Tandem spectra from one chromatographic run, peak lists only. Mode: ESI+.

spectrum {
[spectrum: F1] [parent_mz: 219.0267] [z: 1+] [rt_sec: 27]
质荷比 | 相对强度
---: | ---:
95.9208 | 100.0
}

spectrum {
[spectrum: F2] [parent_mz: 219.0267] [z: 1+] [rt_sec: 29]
质荷比 | 相对强度
---: | ---:
161.7308 | 100.0
}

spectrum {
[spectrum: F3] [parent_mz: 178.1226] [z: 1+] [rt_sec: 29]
质荷比 | 相对强度
---: | ---:
45.0316 | 11.6
93.0683 | 53.0
93.1131 | 3.0
118.0647 | 73.8
118.1104 | 2.2
119.0708 | 74.8
134.0944 | 83.0
134.1380 | 4.5
178.1203 | 100.0
}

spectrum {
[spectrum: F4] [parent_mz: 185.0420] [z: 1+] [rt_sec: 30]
质荷比 | 相对强度
---: | ---:
84.0795 | 20.3
140.9677 | 26.5
185.0429 | 100.0
}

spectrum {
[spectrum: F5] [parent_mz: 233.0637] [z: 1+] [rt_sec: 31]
质荷比 | 相对强度
---: | ---:
46.6236 | 71.6
66.7696 | 8.0
115.0253 | 19.4
203.3851 | 100.0
}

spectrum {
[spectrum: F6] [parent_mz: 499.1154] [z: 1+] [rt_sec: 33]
质荷比 | 相对强度
---: | ---:
68.9995 | 6.9
94.9959 | 8.9
109.0129 | 12.5
127.0236 | 23.0
143.0191 | 52.8
155.0185 | 100.0
156.9976 | 5.5
157.0116 | 8.3
159.0215 | 5.5
163.0209 | 6.9
167.0191 | 49.2
168.0222 | 6.2
171.0135 | 15.6
179.0185 | 24.9
183.0110 | 6.4
185.0291 | 29.0
187.0421 | 8.0
197.0294 | 12.4
199.0089 | 16.5
203.0161 | 5.3
203.0517 | 7.0
211.0439 | 7.0
217.0189 | 40.4
227.0376 | 14.0
229.0191 | 12.8
245.0504 | 33.4
246.0480 | 6.7
257.0500 | 6.9
}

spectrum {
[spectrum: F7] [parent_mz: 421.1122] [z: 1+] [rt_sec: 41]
质荷比 | 相对强度
---: | ---:
40.9618 | 71.1
87.0420 | 21.6
93.0686 | 27.3
100.8798 | 9.8
105.9646 | 39.5
117.1035 | 27.4
126.0554 | 72.9
126.0981 | 8.6
131.0010 | 62.9
133.9887 | 73.1
143.8827 | 21.6
145.0160 | 100.0
151.0610 | 56.1
155.0180 | 50.2
182.0337 | 73.6
199.0834 | 39.9
201.0089 | 17.2
215.0630 | 75.9
215.1009 | 7.5
219.9937 | 71.7
220.0404 | 9.2
245.0501 | 66.6
247.2303 | 9.4
250.2879 | 13.5
255.2989 | 16.6
260.0413 | 11.4
290.1210 | 49.9
300.1344 | 52.7
}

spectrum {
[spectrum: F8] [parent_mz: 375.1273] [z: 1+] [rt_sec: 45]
质荷比 | 相对强度
---: | ---:
44.0196 | 53.0
70.9796 | 35.7
85.0295 | 35.7
86.0314 | 58.4
89.0361 | 52.0
98.9747 | 100.0
99.0046 | 5.9
113.0212 | 28.5
118.0365 | 76.5
128.9739 | 17.4
131.0465 | 12.1
131.9524 | 15.1
131.9664 | 5.9
143.0185 | 77.3
145.0287 | 92.1
146.0320 | 31.7
151.0382 | 46.8
154.0352 | 62.0
154.1011 | 4.8
167.0310 | 32.2
178.0552 | 28.3
186.0338 | 24.7
211.0900 | 5.2
223.0334 | 8.3
252.0781 | 42.9
252.1107 | 5.1
255.0722 | 29.7
256.0207 | 51.1
}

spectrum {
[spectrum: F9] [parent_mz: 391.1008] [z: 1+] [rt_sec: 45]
质荷比 | 相对强度
---: | ---:
127.1399 | 0.8
149.1209 | 3.8
153.9564 | 3.8
174.9902 | 1.9
186.2231 | 1.4
195.0968 | 1.7
205.0985 | 1.4
211.0178 | 3.8
211.1308 | 2.6
213.1020 | 2.1
223.0255 | 3.3
239.0755 | 2.8
270.0840 | 2.5
275.0921 | 1.0
281.0199 | 1.5
287.1286 | 3.1
292.1066 | 2.5
301.0089 | 4.6
303.1432 | 2.6
307.1736 | 1.8
313.0771 | 1.8
319.0786 | 2.6
329.9665 | 2.9
351.1619 | 1.6
355.1868 | 0.8
359.1197 | 1.7
389.1516 | 1.2
391.1006 | 100.0
}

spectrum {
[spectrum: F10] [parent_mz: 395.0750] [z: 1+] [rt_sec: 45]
质荷比 | 相对强度
---: | ---:
45.0324 | 67.5
81.0320 | 50.3
123.0784 | 37.1
143.1207 | 11.7
153.0519 | 22.3
169.0221 | 50.0
169.9631 | 84.2
196.1423 | 65.2
219.0588 | 62.1
225.0208 | 50.9
228.0755 | 77.4
228.1027 | 19.1
261.0301 | 45.6
263.1281 | 39.3
267.1023 | 41.9
273.0891 | 54.1
275.1842 | 36.7
292.1120 | 10.5
292.1653 | 15.0
295.0618 | 45.1
314.8109 | 29.7
315.0477 | 23.4
330.1237 | 77.3
335.0963 | 13.2
359.1253 | 27.1
368.1594 | 53.4
377.0814 | 100.0
377.1377 | 14.8
}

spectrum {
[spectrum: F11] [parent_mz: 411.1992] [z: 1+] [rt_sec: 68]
质荷比 | 相对强度
---: | ---:
87.0068 | 37.6
95.0487 | 14.2
98.9764 | 24.1
99.0415 | 11.1
105.0666 | 15.1
126.9488 | 20.2
136.0618 | 12.4
145.0090 | 26.5
145.0273 | 35.9
145.0639 | 11.1
155.0203 | 18.6
159.0091 | 14.9
163.0749 | 38.6
167.0214 | 100.0
174.0111 | 23.4
180.0741 | 19.8
185.0326 | 17.0
189.0120 | 37.6
191.0823 | 40.2
195.1172 | 14.6
201.0071 | 22.3
203.0048 | 14.3
231.1038 | 14.9
236.0219 | 14.4
258.1056 | 22.4
265.0824 | 21.1
291.1149 | 31.1
365.1523 | 14.0
}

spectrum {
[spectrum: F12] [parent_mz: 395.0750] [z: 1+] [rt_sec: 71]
质荷比 | 相对强度
---: | ---:
85.0258 | 2.4
145.0474 | 3.6
150.0883 | 1.0
153.0719 | 1.9
179.0678 | 5.4
182.2143 | 1.7
203.0407 | 3.9
212.0928 | 3.3
214.0669 | 3.9
235.1303 | 1.2
324.3347 | 2.0
324.3588 | 0.6
329.0402 | 5.4
331.1236 | 3.5
346.1744 | 2.0
349.8215 | 0.7
349.9982 | 1.9
354.1044 | 1.5
376.9612 | 4.3
395.0761 | 100.0
}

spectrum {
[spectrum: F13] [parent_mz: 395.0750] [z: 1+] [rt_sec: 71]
质荷比 | 相对强度
---: | ---:
72.0805 | 74.5
82.1129 | 7.9
98.9768 | 4.6
102.9673 | 72.2
109.0204 | 29.0
110.9765 | 39.8
115.1068 | 13.0
135.1145 | 29.6
139.0234 | 26.5
142.9959 | 23.8
143.0174 | 31.9
155.0163 | 48.6
160.0741 | 81.2
161.0043 | 84.6
161.0835 | 82.3
163.9087 | 5.9
179.1718 | 7.3
182.9993 | 100.0
183.0493 | 7.9
185.0253 | 77.7
188.1089 | 33.3
202.2248 | 21.2
205.0291 | 42.9
205.0785 | 6.8
212.1757 | 8.1
214.0736 | 74.3
293.0274 | 37.4
337.0652 | 19.2
}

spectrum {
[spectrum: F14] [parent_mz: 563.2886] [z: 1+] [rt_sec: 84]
质荷比 | 相对强度
---: | ---:
75.0443 | 1.3
151.1112 | 1.4
184.0976 | 1.0
261.0742 | 1.6
295.1344 | 1.1
365.2534 | 1.3
378.1742 | 2.4
383.1399 | 1.7
396.1949 | 0.8
401.0449 | 0.8
401.1566 | 1.6
401.2693 | 1.3
402.2827 | 1.2
439.1350 | 1.2
498.8573 | 0.8
501.2817 | 1.8
517.2748 | 1.1
518.1609 | 0.9
519.2164 | 1.2
519.2942 | 3.6
527.2603 | 0.7
531.1846 | 1.1
535.2885 | 1.4
545.2203 | 0.9
545.2715 | 6.8
547.9749 | 1.0
560.2517 | 0.7
563.2869 | 100.0
}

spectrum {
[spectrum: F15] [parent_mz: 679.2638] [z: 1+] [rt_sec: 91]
质荷比 | 相对强度
---: | ---:
122.0588 | 4.3
136.0758 | 28.8
138.0913 | 4.5
216.1265 | 20.1
271.0703 | 5.9
299.0648 | 4.6
301.0827 | 12.1
313.0834 | 13.6
315.0979 | 10.0
383.1501 | 3.8
384.1555 | 4.4
396.1572 | 4.2
398.1710 | 4.9
412.1534 | 6.4
418.1396 | 5.0
424.1506 | 24.5
436.1513 | 36.8
454.1598 | 4.2
466.1602 | 4.1
467.1683 | 3.9
471.1632 | 6.1
484.1718 | 30.5
490.1642 | 4.3
571.2191 | 5.3
589.2311 | 11.2
607.2413 | 7.0
635.2684 | 5.1
679.2625 | 100.0
}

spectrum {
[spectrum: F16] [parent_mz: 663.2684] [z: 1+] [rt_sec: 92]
质荷比 | 相对强度
---: | ---:
136.0751 | 29.7
216.1254 | 21.1
267.0757 | 51.5
303.0956 | 13.5
313.0816 | 14.5
315.0988 | 24.4
350.1499 | 14.4
378.1434 | 16.3
388.1287 | 100.0
408.1509 | 20.0
416.1564 | 13.9
418.1387 | 23.5
419.1498 | 12.8
420.1540 | 35.5
436.1487 | 21.0
438.1617 | 21.3
468.1760 | 97.2
494.1888 | 13.5
513.1772 | 23.9
513.2151 | 13.6
541.2073 | 56.5
555.1839 | 16.5
559.2183 | 59.9
560.2120 | 16.9
573.2351 | 22.8
591.2417 | 12.5
617.2260 | 13.2
663.2643 | 92.1
}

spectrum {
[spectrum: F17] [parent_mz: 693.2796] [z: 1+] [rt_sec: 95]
质荷比 | 相对强度
---: | ---:
166.0863 | 68.9
202.1225 | 50.0
229.0972 | 41.9
313.0820 | 34.2
329.1510 | 27.2
333.1076 | 24.4
363.1362 | 27.4
387.1550 | 55.2
406.1378 | 29.0
436.1604 | 24.7
464.1805 | 39.8
466.1954 | 31.5
490.1624 | 24.3
515.1747 | 86.5
516.1843 | 26.0
540.1946 | 24.6
540.2136 | 26.6
557.1964 | 53.2
571.1822 | 35.2
574.1960 | 27.2
589.2175 | 44.9
602.2231 | 32.5
616.2371 | 40.7
625.2311 | 25.8
633.2282 | 41.6
661.2377 | 57.3
662.2449 | 100.0
675.2517 | 90.7
}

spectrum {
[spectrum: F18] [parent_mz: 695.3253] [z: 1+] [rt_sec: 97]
质荷比 | 相对强度
---: | ---:
138.0901 | 0.5
448.1859 | 0.6
498.2229 | 4.7
619.3126 | 0.8
631.2640 | 0.6
635.3086 | 0.9
645.2888 | 1.2
663.3027 | 18.4
663.4035 | 0.6
664.3062 | 1.2
677.2586 | 1.5
695.3287 | 100.0
}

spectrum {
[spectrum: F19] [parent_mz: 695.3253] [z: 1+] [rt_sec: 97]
质荷比 | 相对强度
---: | ---:
136.0761 | 9.7
138.0914 | 48.6
166.0857 | 5.7
202.1226 | 4.4
206.1177 | 5.9
259.1083 | 5.6
269.1281 | 4.3
303.1341 | 22.8
362.1495 | 4.2
390.1808 | 7.2
394.1781 | 20.4
406.1779 | 5.7
420.1920 | 10.4
422.1742 | 7.8
422.2065 | 12.9
426.2037 | 22.8
438.2031 | 4.5
448.1862 | 17.3
450.1655 | 12.4
454.2323 | 7.5
464.1826 | 8.0
466.1965 | 11.3
480.2124 | 10.9
482.1938 | 25.2
497.2144 | 12.5
498.2242 | 100.0
499.2282 | 4.7
664.2494 | 4.9
}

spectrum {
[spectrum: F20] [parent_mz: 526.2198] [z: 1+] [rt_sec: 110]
质荷比 | 相对强度
---: | ---:
136.0752 | 63.6
200.1065 | 15.9
202.1216 | 31.6
227.0787 | 22.7
239.0826 | 38.4
240.0974 | 16.5
242.1174 | 52.3
255.0748 | 13.3
261.0869 | 20.0
267.0752 | 21.8
267.1111 | 16.5
271.1082 | 32.6
286.0969 | 16.1
287.1034 | 14.3
295.1089 | 23.3
299.1009 | 100.0
313.1171 | 20.5
325.1158 | 19.9
327.1405 | 14.4
331.1275 | 44.3
343.1283 | 12.5
344.1394 | 20.7
362.1464 | 15.0
388.1642 | 22.3
416.1604 | 39.8
444.1541 | 14.6
458.1732 | 13.3
476.1808 | 28.6
}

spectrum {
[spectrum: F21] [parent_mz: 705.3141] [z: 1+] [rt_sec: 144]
质荷比 | 相对强度
---: | ---:
152.0709 | 7.3
152.1066 | 10.9
253.1320 | 5.2
416.1606 | 6.3
456.1532 | 5.4
460.1856 | 19.3
466.1972 | 5.3
472.1859 | 8.2
476.2172 | 11.7
488.1807 | 53.2
494.2295 | 13.8
503.2051 | 16.4
504.2123 | 100.0
505.2209 | 14.5
522.2236 | 6.8
531.2029 | 7.8
536.2402 | 16.7
538.2186 | 83.2
539.2256 | 20.3
549.2156 | 8.6
552.2345 | 7.8
553.2422 | 35.7
554.2495 | 40.5
563.2259 | 6.1
581.2407 | 10.2
591.2217 | 6.7
623.2511 | 11.8
641.2607 | 18.4
}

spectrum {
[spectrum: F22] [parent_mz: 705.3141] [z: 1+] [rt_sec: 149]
质荷比 | 相对强度
---: | ---:
97.0268 | 1.8
251.1360 | 1.6
339.1714 | 1.3
361.1962 | 4.1
362.2005 | 4.7
452.2490 | 1.4
504.2091 | 3.4
507.3997 | 1.7
552.2340 | 7.8
553.2418 | 5.8
554.2482 | 31.1
557.1980 | 1.7
575.5002 | 1.3
609.2328 | 2.5
623.2411 | 3.3
641.2599 | 53.4
641.5311 | 1.3
642.2613 | 7.3
672.2733 | 3.6
673.2088 | 1.6
673.2847 | 24.4
674.2792 | 2.7
674.3073 | 1.5
677.2400 | 1.6
687.2574 | 3.2
687.2921 | 1.7
696.7610 | 1.5
705.3118 | 100.0
}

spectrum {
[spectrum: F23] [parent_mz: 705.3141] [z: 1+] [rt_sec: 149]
质荷比 | 相对强度
---: | ---:
152.1070 | 77.0
253.0972 | 15.0
361.1958 | 20.3
378.6743 | 14.6
435.2077 | 14.0
460.1853 | 31.3
467.2032 | 25.6
488.1818 | 62.6
489.1841 | 16.7
490.1924 | 14.3
493.2265 | 16.5
494.2277 | 19.6
503.2075 | 16.2
504.2129 | 100.0
531.2010 | 14.6
536.2248 | 21.4
538.2204 | 56.4
539.2285 | 39.9
549.2144 | 17.7
553.2415 | 27.9
554.2515 | 49.0
559.1967 | 20.0
562.2603 | 14.1
563.2320 | 25.1
581.2410 | 29.1
591.2177 | 22.8
641.2593 | 43.7
705.3097 | 16.1
}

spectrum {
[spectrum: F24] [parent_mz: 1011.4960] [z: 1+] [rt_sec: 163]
质荷比 | 相对强度
---: | ---:
83.0096 | 2.7
111.0414 | 16.7
157.1009 | 2.2
179.0831 | 13.2
239.1038 | 2.5
249.0886 | 18.0
267.0992 | 10.0
267.1353 | 8.9
327.1567 | 95.4
328.1597 | 2.5
355.1514 | 21.8
415.1727 | 9.3
517.2409 | 100.0
518.2430 | 4.3
}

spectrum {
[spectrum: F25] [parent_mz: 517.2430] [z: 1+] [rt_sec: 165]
质荷比 | 相对强度
---: | ---:
83.0103 | 31.9
111.0049 | 10.4
111.0414 | 87.4
142.0772 | 2.4
157.1012 | 58.5
179.0832 | 51.4
239.1035 | 2.7
249.0886 | 100.0
250.0930 | 2.0
267.0992 | 8.2
267.1349 | 3.8
327.1572 | 12.1
355.1516 | 9.5
}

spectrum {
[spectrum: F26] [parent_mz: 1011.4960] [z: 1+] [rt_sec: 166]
质荷比 | 相对强度
---: | ---:
83.0102 | 32.7
111.0050 | 11.3
111.0414 | 91.5
157.1015 | 31.3
179.0833 | 74.5
239.1045 | 5.9
249.0888 | 100.0
250.0930 | 3.0
267.0995 | 18.1
267.1349 | 11.5
327.1568 | 58.6
355.1517 | 13.1
415.1728 | 3.5
}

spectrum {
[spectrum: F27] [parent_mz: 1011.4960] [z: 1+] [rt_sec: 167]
质荷比 | 相对强度
---: | ---:
83.0098 | 41.7
111.0044 | 14.6
111.0415 | 96.7
111.0947 | 4.1
157.1011 | 37.0
179.0829 | 78.0
179.1501 | 3.1
223.1089 | 2.1
239.1042 | 8.0
249.0887 | 100.0
249.1668 | 3.1
250.0914 | 2.6
267.0990 | 25.9
267.1350 | 15.3
327.1570 | 70.4
327.2472 | 2.1
355.1512 | 13.9
415.1707 | 5.6
}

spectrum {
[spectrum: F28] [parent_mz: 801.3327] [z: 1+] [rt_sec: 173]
质荷比 | 相对强度
---: | ---:
194.1175 | 0.9
361.2043 | 1.0
401.1364 | 0.7
437.1351 | 1.1
469.4940 | 0.5
476.2141 | 0.7
485.1511 | 0.7
499.1935 | 0.7
508.1988 | 0.6
563.3708 | 0.7
622.6356 | 0.5
632.1584 | 0.7
639.3815 | 0.6
687.2272 | 0.7
691.2335 | 0.5
723.2631 | 0.6
737.2809 | 5.4
738.2892 | 1.3
769.2314 | 0.8
769.3037 | 11.0
770.2819 | 0.6
777.2794 | 1.0
796.8151 | 0.6
796.8780 | 0.6
801.3309 | 100.0
}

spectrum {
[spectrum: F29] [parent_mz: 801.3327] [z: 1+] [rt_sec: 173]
质荷比 | 相对强度
---: | ---:
230.0771 | 5.4
329.1703 | 6.4
333.1569 | 4.7
334.0725 | 4.7
405.1096 | 9.2
423.1162 | 7.1
425.1323 | 5.0
437.1324 | 15.9
439.1436 | 6.4
449.0981 | 10.6
456.1492 | 6.0
512.1778 | 9.9
528.1723 | 6.4
529.1824 | 17.8
530.1903 | 15.3
546.1826 | 5.9
556.1694 | 12.6
589.1960 | 6.3
600.1944 | 7.9
633.2236 | 5.0
635.2537 | 5.4
645.2306 | 8.7
673.2262 | 7.6
677.2574 | 8.2
705.2524 | 100.0
706.2559 | 8.8
723.2642 | 9.0
737.2780 | 22.3
}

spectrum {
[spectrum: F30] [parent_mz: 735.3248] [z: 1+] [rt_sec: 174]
质荷比 | 相对强度
---: | ---:
195.1099 | 1.8
297.1572 | 2.0
331.1624 | 4.8
375.1425 | 1.6
386.1484 | 1.9
388.1635 | 1.8
445.1201 | 1.8
472.7757 | 1.9
508.2041 | 2.2
552.2328 | 5.9
582.2469 | 2.3
583.2521 | 7.8
584.2596 | 27.1
585.2704 | 1.8
639.2446 | 26.0
640.2460 | 2.5
667.2372 | 2.9
671.2704 | 57.5
675.2239 | 1.8
685.2557 | 2.5
699.2657 | 2.1
703.2475 | 2.0
703.2970 | 36.6
704.2942 | 3.4
717.2776 | 19.5
717.4130 | 1.8
718.2828 | 2.8
735.3241 | 100.0
}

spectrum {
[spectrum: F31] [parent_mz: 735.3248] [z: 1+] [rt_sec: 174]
质荷比 | 相对强度
---: | ---:
297.1592 | 26.5
508.2464 | 3.5
540.2695 | 3.6
551.2291 | 5.5
552.2339 | 46.0
553.2392 | 7.2
582.2446 | 16.7
583.2522 | 36.7
584.2590 | 73.2
585.2658 | 3.8
612.2546 | 6.1
623.2498 | 3.2
625.2311 | 3.9
627.2766 | 5.7
639.2437 | 100.0
640.2461 | 11.6
641.2620 | 3.5
653.2551 | 4.3
671.2701 | 86.6
672.2739 | 4.2
673.2900 | 7.0
686.2529 | 3.5
703.2574 | 7.5
703.2950 | 19.1
704.2966 | 5.0
717.2728 | 14.3
717.3192 | 5.3
735.3143 | 3.8
}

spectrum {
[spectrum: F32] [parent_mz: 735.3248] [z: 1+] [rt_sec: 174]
质荷比 | 相对强度
---: | ---:
43.0171 | 18.9
257.1275 | 16.3
287.1393 | 50.7
295.1438 | 17.7
297.1602 | 22.8
301.1180 | 24.6
331.1636 | 15.8
339.1335 | 22.3
448.1858 | 20.8
479.2071 | 17.7
505.1880 | 27.4
508.2068 | 25.5
508.2407 | 21.8
520.2056 | 27.7
536.2020 | 100.0
537.2122 | 29.3
550.2139 | 14.7
551.2263 | 69.8
552.2328 | 72.9
553.2372 | 19.5
568.2292 | 30.4
569.2415 | 18.8
579.2206 | 29.2
583.2559 | 14.4
597.2350 | 15.9
611.2495 | 14.9
639.2437 | 98.1
643.2780 | 15.7
}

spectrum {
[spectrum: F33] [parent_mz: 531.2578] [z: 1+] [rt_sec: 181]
质荷比 | 相对强度
---: | ---:
83.0102 | 30.4
111.0046 | 11.9
125.0575 | 95.1
125.1134 | 2.8
126.0602 | 3.2
142.0778 | 3.0
157.1008 | 53.7
179.0829 | 36.1
180.0855 | 2.4
239.1039 | 5.2
249.0887 | 100.0
250.0917 | 4.7
267.0986 | 10.4
281.1518 | 6.4
341.1719 | 20.5
369.1677 | 9.4
}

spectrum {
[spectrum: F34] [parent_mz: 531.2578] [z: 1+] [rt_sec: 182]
质荷比 | 相对强度
---: | ---:
83.0099 | 9.1
111.0050 | 4.1
125.0574 | 59.4
125.0988 | 2.4
157.1007 | 7.0
179.0831 | 32.3
239.1038 | 5.9
249.0884 | 50.0
250.0917 | 2.0
267.0987 | 16.8
281.1511 | 11.2
341.1726 | 100.0
341.2646 | 3.3
342.1763 | 3.8
369.1674 | 14.7
429.1885 | 6.6
531.2569 | 18.2
}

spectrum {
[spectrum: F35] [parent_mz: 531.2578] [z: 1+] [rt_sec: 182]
质荷比 | 相对强度
---: | ---:
83.0101 | 26.5
111.0052 | 9.9
125.0573 | 90.1
125.0987 | 3.8
142.0778 | 2.5
157.1010 | 44.0
179.0826 | 31.8
239.1026 | 4.8
249.0886 | 100.0
249.1683 | 2.3
250.0922 | 3.5
267.0995 | 12.2
281.1506 | 5.1
341.1728 | 17.3
351.1570 | 2.1
369.1666 | 8.4
429.1877 | 2.1
}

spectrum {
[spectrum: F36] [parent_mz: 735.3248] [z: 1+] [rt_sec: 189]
质荷比 | 相对强度
---: | ---:
552.2354 | 3.7
582.2430 | 3.9
584.2599 | 18.4
639.2456 | 36.4
640.2449 | 3.4
671.2725 | 100.0
672.2750 | 7.3
702.3154 | 2.4
703.2975 | 27.1
735.3243 | 73.6
}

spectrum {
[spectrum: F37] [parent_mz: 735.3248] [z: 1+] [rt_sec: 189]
质荷比 | 相对强度
---: | ---:
152.0709 | 13.7
287.1396 | 24.3
458.1704 | 23.6
476.1816 | 18.1
479.2099 | 13.1
490.1959 | 10.9
492.2144 | 11.1
496.2427 | 9.2
508.2050 | 18.6
508.2385 | 9.4
520.2081 | 14.8
536.2034 | 100.0
537.2130 | 41.1
550.2137 | 16.3
551.2244 | 72.2
552.2343 | 55.5
553.2424 | 16.1
579.2275 | 12.4
583.2197 | 12.2
583.2480 | 13.6
597.2323 | 32.7
611.2486 | 12.0
612.2573 | 19.5
621.2271 | 10.2
639.2446 | 96.0
640.2484 | 14.2
653.2575 | 9.3
671.2701 | 25.2
}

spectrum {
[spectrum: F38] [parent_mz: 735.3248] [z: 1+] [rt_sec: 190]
质荷比 | 相对强度
---: | ---:
270.2784 | 13.9
283.1425 | 15.6
297.1598 | 11.9
458.1697 | 16.6
464.1849 | 14.2
479.2058 | 24.5
491.2581 | 19.0
492.2135 | 13.0
505.1828 | 13.0
519.2014 | 12.1
520.2094 | 26.0
523.1948 | 14.3
523.2314 | 11.6
536.2020 | 100.0
537.2099 | 21.2
551.2268 | 93.0
552.2358 | 64.3
567.2582 | 34.8
569.2377 | 22.0
579.2227 | 20.0
583.2236 | 21.0
585.2681 | 27.2
589.2112 | 17.7
597.2393 | 47.1
611.2488 | 14.0
621.2346 | 20.7
639.2422 | 81.9
671.2682 | 52.0
}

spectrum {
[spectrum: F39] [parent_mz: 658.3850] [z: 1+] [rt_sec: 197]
质荷比 | 相对强度
---: | ---:
73.0469 | 1.2
143.0839 | 1.5
201.1103 | 0.7
270.2781 | 1.9
277.1063 | 0.9
315.1546 | 0.7
333.1380 | 0.7
344.2975 | 1.0
365.1560 | 0.5
463.2305 | 1.5
471.2729 | 0.8
554.2476 | 0.5
563.2831 | 1.1
583.2125 | 0.5
587.2836 | 1.9
599.2440 | 0.7
608.2574 | 0.7
609.2344 | 0.8
613.2263 | 0.7
615.2814 | 0.9
627.2436 | 4.2
631.2379 | 0.7
641.2244 | 14.8
641.7797 | 0.7
658.3831 | 100.0
}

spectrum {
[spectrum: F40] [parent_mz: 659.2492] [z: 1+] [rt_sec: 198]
质荷比 | 相对强度
---: | ---:
73.0467 | 1.2
213.0908 | 1.3
270.2783 | 1.4
463.2333 | 1.0
464.2358 | 2.0
523.2229 | 1.0
537.2487 | 1.6
553.2090 | 1.1
555.2598 | 1.6
581.2045 | 2.7
583.6629 | 1.0
587.2878 | 13.5
592.4888 | 1.2
597.2698 | 1.9
599.2502 | 1.0
609.2332 | 4.7
613.2277 | 1.7
613.2683 | 1.0
615.2819 | 2.3
626.2817 | 1.3
627.2430 | 13.9
628.2374 | 1.2
631.2354 | 1.6
641.2263 | 40.4
641.3679 | 1.2
641.4538 | 1.0
642.2263 | 5.5
659.2575 | 100.0
}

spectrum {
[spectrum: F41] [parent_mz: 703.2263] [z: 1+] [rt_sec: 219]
质荷比 | 相对强度
---: | ---:
557.1688 | 1.2
585.1968 | 0.9
644.2121 | 2.7
671.1961 | 1.5
703.2249 | 100.0
}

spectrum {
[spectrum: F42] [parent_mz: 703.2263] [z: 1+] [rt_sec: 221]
质荷比 | 相对强度
---: | ---:
519.1869 | 0.7
553.1724 | 1.0
557.1643 | 0.9
618.2509 | 0.7
629.1835 | 0.5
639.2454 | 0.5
644.2103 | 2.5
653.2615 | 1.1
654.2556 | 0.7
657.2938 | 0.6
658.2131 | 0.5
671.2870 | 0.9
685.2738 | 1.8
686.2488 | 0.8
686.2841 | 0.9
703.2242 | 100.0
}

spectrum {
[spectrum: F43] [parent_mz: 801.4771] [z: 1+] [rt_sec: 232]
质荷比 | 相对强度
---: | ---:
81.0694 | 0.8
85.0290 | 0.7
97.0284 | 0.6
185.0405 | 0.5
229.1401 | 0.5
243.0831 | 0.7
305.1729 | 1.7
307.2274 | 0.8
333.2029 | 5.2
491.2614 | 17.8
492.2634 | 0.8
519.2906 | 1.5
523.2517 | 2.9
551.2823 | 7.1
639.4227 | 1.1
689.3831 | 0.9
703.4031 | 0.8
801.4753 | 100.0
}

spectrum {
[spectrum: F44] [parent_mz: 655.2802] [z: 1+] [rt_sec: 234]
质荷比 | 相对强度
---: | ---:
143.0838 | 22.2
144.0878 | 25.1
351.0952 | 23.1
363.0948 | 24.5
432.1535 | 20.4
470.1697 | 28.0
491.2111 | 27.2
492.2237 | 21.8
498.1621 | 73.1
499.2114 | 48.8
500.2196 | 27.3
501.2336 | 22.2
503.2049 | 21.2
511.2122 | 33.4
517.2210 | 44.2
521.2526 | 34.2
524.2844 | 20.3
527.2056 | 50.3
543.2391 | 51.1
545.2170 | 31.7
555.1987 | 41.5
563.2595 | 29.3
577.2479 | 20.2
587.2276 | 100.0
588.2287 | 23.1
595.2914 | 82.7
605.2385 | 23.0
609.2669 | 22.1
}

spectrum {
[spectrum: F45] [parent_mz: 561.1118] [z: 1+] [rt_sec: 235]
质荷比 | 相对强度
---: | ---:
98.0039 | 39.2
98.0329 | 4.2
109.0635 | 7.7
127.0047 | 7.8
159.1144 | 11.5
159.1422 | 3.1
179.0906 | 13.0
181.1003 | 6.2
211.0252 | 38.6
211.0941 | 2.8
225.0588 | 25.0
226.0714 | 9.9
240.9578 | 22.7
267.9928 | 13.5
270.9996 | 36.0
286.7624 | 4.1
329.1689 | 6.7
334.9942 | 3.9
337.1351 | 7.7
355.0698 | 6.9
360.0661 | 10.5
369.2008 | 31.2
393.1351 | 6.4
419.2767 | 30.3
419.3271 | 2.7
421.3244 | 4.1
543.0934 | 10.7
561.1108 | 100.0
}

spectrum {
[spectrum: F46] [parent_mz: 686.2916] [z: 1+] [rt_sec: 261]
质荷比 | 相对强度
---: | ---:
399.1530 | 10.9
445.1539 | 11.7
464.2198 | 19.5
488.2131 | 15.3
500.2142 | 13.9
501.1907 | 14.9
503.1969 | 14.3
508.2367 | 23.5
516.2088 | 25.3
517.2173 | 51.5
534.2245 | 29.3
544.2028 | 11.8
548.2373 | 12.4
549.2489 | 17.1
551.2598 | 11.6
552.2291 | 20.5
552.2634 | 11.3
566.2466 | 16.3
567.2537 | 12.8
576.2292 | 28.0
580.2648 | 22.6
581.2336 | 12.5
581.2693 | 100.0
582.2697 | 14.7
594.2408 | 12.6
608.2581 | 31.2
636.2491 | 41.9
655.2728 | 21.3
}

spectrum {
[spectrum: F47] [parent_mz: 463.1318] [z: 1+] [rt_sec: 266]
质荷比 | 相对强度
---: | ---:
73.0466 | 2.8
149.0449 | 29.5
167.0550 | 4.8
207.0321 | 7.6
223.0634 | 100.0
224.0651 | 2.9
266.9990 | 3.8
281.0508 | 69.5
297.0821 | 72.4
298.0820 | 2.6
341.0175 | 5.1
355.0698 | 31.3
356.0700 | 2.2
371.1006 | 34.8
372.1024 | 2.3
429.0879 | 7.3
445.1188 | 4.1
}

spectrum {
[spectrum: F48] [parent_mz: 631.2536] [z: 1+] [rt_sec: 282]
质荷比 | 相对强度
---: | ---:
73.0459 | 10.7
159.0782 | 2.3
208.0346 | 3.6
223.0643 | 2.4
268.0040 | 2.3
281.0507 | 11.2
282.0503 | 9.7
299.3161 | 2.3
342.0189 | 2.7
356.0708 | 3.5
457.2338 | 2.0
499.2078 | 2.2
507.1763 | 2.4
509.2277 | 3.9
511.2452 | 11.7
521.2117 | 2.0
522.2009 | 4.2
537.2262 | 100.0
537.3452 | 2.8
538.2259 | 8.3
543.2406 | 2.0
543.2786 | 2.2
555.2390 | 5.1
572.2393 | 5.6
581.2166 | 18.6
587.2620 | 4.3
}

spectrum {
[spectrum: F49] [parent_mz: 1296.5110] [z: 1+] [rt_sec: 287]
质荷比 | 相对强度
---: | ---:
659.2491 | 99.0
659.3560 | 3.5
660.2515 | 100.0
660.3787 | 3.1
1296.5120 | 50.7
}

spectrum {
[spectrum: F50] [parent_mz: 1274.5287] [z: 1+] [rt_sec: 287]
质荷比 | 相对强度
---: | ---:
203.0896 | 6.8
491.2042 | 2.6
531.2417 | 3.0
556.2588 | 3.3
559.2286 | 11.3
560.2327 | 6.9
568.2648 | 5.4
587.2284 | 5.9
619.2548 | 87.0
620.2076 | 6.9
620.2587 | 100.0
621.2680 | 6.4
637.2672 | 84.2
637.3602 | 6.0
637.3962 | 2.8
638.0175 | 2.5
638.2689 | 89.8
638.3940 | 6.3
638.6212 | 2.9
639.1646 | 2.4
639.2816 | 12.3
639.5062 | 2.9
639.6285 | 4.4
652.2801 | 4.8
659.2513 | 7.3
660.2408 | 3.6
680.3888 | 2.7
932.4489 | 3.9
}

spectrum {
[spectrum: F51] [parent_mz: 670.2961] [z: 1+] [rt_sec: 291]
质荷比 | 相对强度
---: | ---:
205.1067 | 7.7
237.1378 | 5.7
470.1732 | 5.3
484.2195 | 6.0
486.2026 | 11.4
492.2125 | 5.6
500.2166 | 30.5
501.2244 | 12.0
502.1943 | 9.3
504.2104 | 12.3
513.1895 | 6.3
514.1964 | 7.8
514.2225 | 5.7
517.2272 | 6.5
518.2268 | 34.2
519.2345 | 6.6
527.2062 | 13.6
528.2104 | 100.0
529.2201 | 15.5
530.2229 | 5.4
532.2385 | 10.7
543.2360 | 7.9
544.2407 | 59.3
546.2202 | 16.4
556.2062 | 23.0
560.2383 | 24.1
588.2322 | 97.0
620.2570 | 11.8
}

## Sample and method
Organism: Thapsia garganica
Preparation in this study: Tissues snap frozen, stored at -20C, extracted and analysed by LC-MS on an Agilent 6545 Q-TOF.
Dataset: Thapsia Chemical Defense
MassIVE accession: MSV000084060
